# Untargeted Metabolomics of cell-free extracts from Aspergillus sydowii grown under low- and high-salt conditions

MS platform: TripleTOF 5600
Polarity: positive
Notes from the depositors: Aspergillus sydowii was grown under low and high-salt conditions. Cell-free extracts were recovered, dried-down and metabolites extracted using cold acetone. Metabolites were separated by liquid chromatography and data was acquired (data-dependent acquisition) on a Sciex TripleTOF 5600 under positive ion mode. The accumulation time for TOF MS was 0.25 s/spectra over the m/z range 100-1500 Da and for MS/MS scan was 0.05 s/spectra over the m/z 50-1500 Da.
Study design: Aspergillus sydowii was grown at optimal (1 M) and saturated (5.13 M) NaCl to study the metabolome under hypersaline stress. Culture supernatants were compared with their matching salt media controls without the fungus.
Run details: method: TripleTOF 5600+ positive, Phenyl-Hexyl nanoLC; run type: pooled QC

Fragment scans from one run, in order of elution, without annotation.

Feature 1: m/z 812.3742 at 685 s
229.1531:166 242.1166:217 313.1923:115 341.1830:431 454.2661:94 513.2684:823 527.2435:162 541.2686:441 584.2656:100 612.3381:270 640.3253:999 679.3466:122 697.3459:253 697.3758:117

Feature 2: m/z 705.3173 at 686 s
171.0768:152 188.1038:159 260.1254:999 271.1422:49 290.1472:99 318.1517:257 375.1725:72 407.2141:60 418.2037:296 418.2333:65 431.1843:62 446.2052:631 559.2693:47 577.2532:961

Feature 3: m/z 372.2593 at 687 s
89.0611:49 133.0866:131 177.1131:94 267.0012:116 267.9993:326 326.0582:242 327.2030:999 356.0724:616 372.2601:382

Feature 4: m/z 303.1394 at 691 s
137.0588:999 144.1152:114 202.1006:101 217.1228:140 239.0800:220 245.1061:111 249.1253:75 257.0617:76 257.0828:171 257.2361:266 285.1142:220 285.1332:180 285.1503:120

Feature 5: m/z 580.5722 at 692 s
70.0662:999 72.0836:522 189.0856:597 260.0886:700 394.1458:718 414.2206:736 424.2153:596 447.4941:612 466.1073:625 509.2422:816 521.1757:991 526.2676:996 563.1647:515 578.2251:696

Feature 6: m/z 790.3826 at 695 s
226.1186:416 244.1323:795 269.1546:544 301.1526:840 323.2066:457 351.2017:431 396.1796:594 483.2168:438 564.3200:657 583.2583:534 651.3386:999 667.3101:343 667.3436:571 667.4024:343

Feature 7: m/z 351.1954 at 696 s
102.0925:291 123.1180:142 136.0761:89 193.1393:859 202.1084:635 234.1761:112 263.1387:999 284.1844:267 285.1953:52 302.1981:388 324.2197:186 334.7311:314 335.2301:86 345.2408:240

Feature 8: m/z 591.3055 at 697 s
70.0672:73 231.1037:63 318.1436:46 396.1885:82 414.2266:166 414.2520:128 415.2255:84 478.7527:109 479.2560:113 492.1806:46 515.2628:47 527.2769:999 527.7798:515 543.2557:223

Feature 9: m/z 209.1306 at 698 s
68.0513:58 86.1003:57 121.0313:76 139.0409:130 153.1362:180 163.0159:42 163.0374:137 164.0726:90 167.0745:52 181.1327:999

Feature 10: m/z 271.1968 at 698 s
123.1157:145 143.0949:112 158.1154:99 181.0377:100 183.0497:230 183.1142:95 202.1105:225 203.1108:146 221.1576:197 225.1085:90 229.2220:130 245.1455:94 246.1693:94 271.1960:999

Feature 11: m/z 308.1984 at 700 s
131.0793:269 201.1246:83 201.1411:333 204.1213:126 232.1264:268 245.1525:367 266.9121:383 290.1518:999 302.1930:306

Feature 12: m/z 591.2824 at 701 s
369.1752:204 554.2577:999

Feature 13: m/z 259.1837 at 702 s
123.1197:299 140.1410:107 143.0951:248 145.0488:325 171.1275:199 184.1312:113 189.1286:124 193.1439:96 202.1117:999 227.1390:261 231.1167:105 243.1474:130 245.1442:377 245.1613:87

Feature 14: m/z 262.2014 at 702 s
102.0560:398 102.9496:184 120.0689:999 128.1107:291 132.1006:275 156.1108:168 158.9711:310 174.1106:528 202.1046:179 204.0140:404 216.1213:218 221.1499:160 244.1010:484 244.1650:168

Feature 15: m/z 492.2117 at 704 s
202.0675:112 263.1404:999

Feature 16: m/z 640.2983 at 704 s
171.0794:86 311.1718:100 318.1292:264 339.1631:138 415.1839:633 472.2037:118 481.2626:86 481.2917:113 497.7705:112 509.2710:219 526.2341:85 585.2539:999 586.2634:107 614.3096:95

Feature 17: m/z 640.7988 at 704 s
171.0785:101 318.1221:94 318.1366:94 339.1645:105 415.1825:558 416.1875:365 481.2682:157 482.2684:100 509.2521:106 509.2779:156 526.2298:148 585.2502:999 586.2276:124 586.2610:649

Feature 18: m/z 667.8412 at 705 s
184.1705:119 440.2363:274 468.7464:135 476.3299:180 517.3587:722 517.8574:200 525.2687:999 525.7822:387 574.7287:195 611.3113:183 612.3151:702 613.3051:148 617.9109:196 637.3029:129

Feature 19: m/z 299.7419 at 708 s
123.1175:130 143.0950:320 159.0658:103 165.1080:63 184.1342:59 193.1398:999 202.1085:233 216.1244:392 227.1412:69 230.1399:87 234.1785:54 245.1512:223 250.1564:865 272.1696:114

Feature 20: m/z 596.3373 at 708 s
197.1274:55 226.1562:82 254.1499:152 261.1213:48 268.1589:72 272.1602:250 325.1737:70 329.1862:260 493.3305:97 521.2932:143 521.3126:67 521.3380:100 539.3077:45 596.3425:999

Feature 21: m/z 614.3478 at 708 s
157.0996:49 189.0890:300 197.1654:92 211.1418:61 225.1613:112 285.1866:63 299.2091:156 313.1896:426 324.2274:179 327.2052:422 381.2382:85 398.2809:999 408.2731:53 426.2745:696

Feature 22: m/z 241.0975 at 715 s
129.0309:48 153.0965:55 153.1259:87 177.0913:69 181.0314:118 183.0508:131 183.1037:51 195.1049:82 199.0721:99 201.0592:129 223.0548:95 223.0662:114 223.0856:80 241.0959:999

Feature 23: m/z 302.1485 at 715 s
123.1175:50 143.1250:56 159.0924:111 202.1092:137 266.0965:64 284.1118:999 285.1278:497

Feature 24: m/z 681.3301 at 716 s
171.0777:802 226.1175:369 242.1156:382 244.1339:460 301.1609:809 323.1992:618 396.2427:391 511.2518:999 536.2443:568 621.2905:367 621.3345:612 651.3302:501 651.3777:501 652.3643:627

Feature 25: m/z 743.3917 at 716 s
197.1670:53 225.1677:96 285.2019:62 299.2069:72 313.1925:254 318.1301:999 324.2266:159 324.2455:49 327.2025:297 381.2518:135 398.2792:558 408.2542:88 426.2719:424 720.3997:51

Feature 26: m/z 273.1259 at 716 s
123.1185:113 143.0940:73 185.1292:87 185.1519:78 202.1095:216 209.1024:128 209.1609:134 227.0603:63 227.1477:102 227.1750:441 237.1116:84 255.1113:847 255.1711:361 273.1251:999

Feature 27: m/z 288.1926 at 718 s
123.1166:258 124.1211:107 143.0950:304 145.0514:150 162.0806:124 199.1440:132 200.1487:377 202.1102:999 203.1086:150 227.1413:131 243.1478:284 245.1517:182 284.1855:247 288.1949:103

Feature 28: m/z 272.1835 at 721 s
123.1163:465 143.0938:478 169.1000:157 184.1316:189 184.1653:169 193.1398:248 202.1084:999 223.8229:658 227.1392:374 232.8216:193 243.1419:194 245.1537:481 251.8478:180 255.1385:218

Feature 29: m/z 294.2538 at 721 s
120.0757:108 123.1148:375 143.0936:237 145.0474:238 158.9772:360 159.9478:129 160.9826:126 190.1227:257 202.1053:999 202.1164:145 216.1172:701 218.1022:146 245.1448:155 284.1833:167

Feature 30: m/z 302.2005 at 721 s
102.0946:18 143.1177:47 162.0741:15 171.1149:29 202.1073:68 240.0828:24 242.0439:18 284.1095:367 285.1162:24 302.1985:999

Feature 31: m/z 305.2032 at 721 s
102.0935:214 123.1198:257 143.0937:131 145.0572:124 184.1715:131 189.1321:124 193.1394:616 202.1086:520 216.1253:113 245.1446:221 259.0540:124 284.1797:152 302.1894:134 305.2010:999

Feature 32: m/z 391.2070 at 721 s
102.0932:124 147.0722:63 149.0240:156 152.1427:61 279.1552:82 285.1652:50 286.1630:91 302.1999:90 314.1969:999 391.2058:403

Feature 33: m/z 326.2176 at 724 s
87.0494:222 280.0644:598 281.1646:999

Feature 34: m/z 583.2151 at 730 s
184.1697:59 202.1087:45 216.1241:190 305.0891:46 334.7296:72 375.7677:105 385.2698:58 432.7863:129 476.3170:208 485.2874:87 499.2928:57 533.3402:79 565.2090:999 567.3682:76

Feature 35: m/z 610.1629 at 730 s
286.0391:111 286.1389:114 314.0315:265 315.0419:222 315.0565:90 316.0461:183 328.0231:81 330.0385:95 332.0514:133 350.0272:150 483.0944:999 531.1384:250 531.1646:95 574.1516:997

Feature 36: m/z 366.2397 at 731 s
143.0960:172 170.1512:123 185.1202:114 193.1409:117 202.1120:379 245.1517:217 284.1816:184 285.1712:150 302.1909:95 317.8847:999 318.2182:380 327.2156:179 334.7282:181 345.9055:294

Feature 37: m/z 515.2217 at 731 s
214.1141:90 255.0577:55 280.0993:999 299.0631:95 299.0818:48 469.1848:112 515.2183:94

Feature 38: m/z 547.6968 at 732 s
261.1258:532 262.1213:75 284.6886:58 287.0800:78 288.0870:999 314.0400:102 314.0535:61 315.0397:400 502.1125:52 502.1378:52 506.2372:52

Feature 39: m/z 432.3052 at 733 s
89.0606:158 133.0862:355 177.1119:206 221.1388:69 327.2017:48 371.2280:65 415.2554:999

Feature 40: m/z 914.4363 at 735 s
171.0743:171 460.2578:309 461.2638:178 541.2184:250 670.3145:294 670.8159:999 671.3272:192 799.3871:696 799.4343:165 800.3981:465 812.3928:635 812.8937:398 824.3730:201 914.4321:251

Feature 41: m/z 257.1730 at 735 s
123.1162:155 143.0953:274 145.1221:273 158.1168:999 171.1284:540 202.1066:489 208.8142:660 209.1454:403 211.1436:236 227.1446:137 236.8363:292 237.1642:186 239.1021:215 239.1237:287

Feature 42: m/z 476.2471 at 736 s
123.1168:34 159.0638:14 187.0578:11 216.1236:255 244.1173:54 262.1276:237 272.0263:11 288.1468:13 298.2022:13 302.0454:17 334.7338:14 344.2120:14 476.2501:999

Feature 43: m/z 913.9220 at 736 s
460.2517:279 469.2325:101 488.2663:121 541.2191:157 653.3343:100 670.3108:713 670.8149:390 799.3475:154 799.4002:999 811.8847:459 811.9196:200 812.3915:281 824.3736:112 910.4496:125

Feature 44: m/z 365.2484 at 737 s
123.1164:288 143.0957:248 145.0491:151 184.1341:148 193.1382:289 202.1082:999 203.1111:146 227.1376:156 245.1505:209 284.1875:243 284.6881:266 285.1853:333 302.1965:340 345.2402:150

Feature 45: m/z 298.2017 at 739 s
216.1232:385 240.1599:104 282.0522:999 298.2019:542

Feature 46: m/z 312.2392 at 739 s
89.0623:88 133.0883:72 161.1162:73 202.1186:89 219.9797:108 230.0192:63 238.0233:144 253.0217:116 254.1730:420 266.0487:209 267.1827:999 271.0243:86 294.1530:71 312.2371:808

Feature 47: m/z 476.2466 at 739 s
123.1162:20 216.1242:158 222.0968:19 242.1479:17 244.1160:90 262.1270:411 270.1401:23 288.1527:19 302.0451:25 476.2506:999

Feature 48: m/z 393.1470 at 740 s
211.1476:42 219.0587:105 311.0742:95 311.1454:51 352.0739:96 355.1332:954 373.1454:999 393.1468:76

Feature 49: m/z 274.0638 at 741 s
123.1167:290 143.0956:265 145.0499:242 193.1427:280 202.1072:999 227.0007:162 228.0397:101 233.0117:154 233.1260:642 243.1488:188 245.1501:210 251.1316:191 256.0343:129 274.0607:111

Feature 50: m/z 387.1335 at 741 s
185.0850:114 195.0381:372 195.0990:78 202.1013:159 203.0552:80 203.0803:120 211.1488:224 213.0412:999 213.0537:430 223.0794:84 265.1652:183 295.0987:722 295.1181:217 311.0921:49

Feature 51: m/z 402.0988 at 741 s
202.1106:60 228.0057:58 310.1003:119 327.2181:47 338.0942:71 340.1057:71 356.0986:201 356.1465:49 384.0879:999 402.1007:465

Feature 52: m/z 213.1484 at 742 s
86.0962:15 139.0734:28 155.1551:23 167.0708:331 183.1514:35 185.1531:29 195.1032:104 211.1476:47 213.1503:999

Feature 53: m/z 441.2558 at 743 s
183.1118:434 211.1457:999 231.1165:415 295.0944:94 423.1337:63

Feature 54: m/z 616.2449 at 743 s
189.0857:999 256.1663:106 290.1595:214 370.1900:105 405.1115:116 406.1197:257 412.2204:105 414.1739:158 499.2547:142 517.2393:170 523.2326:99 527.2645:119 598.2816:99 616.2480:117

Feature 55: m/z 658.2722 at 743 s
226.0064:153 264.0643:290 282.0635:163 350.0984:334 404.1396:482 404.1651:133 418.1205:208 430.1285:360 448.1138:291 448.1453:680 474.1862:999 474.2259:122 476.2321:145 492.2061:260

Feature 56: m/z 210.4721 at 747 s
85.0977:96 140.0430:585 150.1391:382 153.0653:515 164.0778:200 164.1060:999 169.0931:203 182.1358:281 192.0746:216 192.1033:721 192.1281:433 193.1257:108 202.1101:222

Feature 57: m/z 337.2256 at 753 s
102.0911:130 123.1158:330 124.1191:125 143.0943:348 145.0495:137 184.1324:138 202.1062:999 203.1111:230 216.1200:155 245.1507:168 250.1531:125 284.1804:185 285.1852:231 302.1977:232

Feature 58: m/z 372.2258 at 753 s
73.0485:56 266.9990:171 267.9980:531 282.0524:41 356.0723:999 372.2313:48

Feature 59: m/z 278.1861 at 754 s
81.0729:175 102.0938:157 123.1184:533 143.0942:333 145.0539:178 162.0765:99 193.1387:527 202.1056:999 223.8218:93 227.1359:140 243.1475:194 245.1512:268 245.1716:122 254.1787:99

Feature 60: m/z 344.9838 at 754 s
102.0924:173 123.1167:307 143.0945:178 145.0480:141 184.1353:176 193.1390:220 202.1083:999 203.1113:184 227.1388:175 245.1493:174 284.1871:227 284.6863:127 302.1950:326 324.2180:175
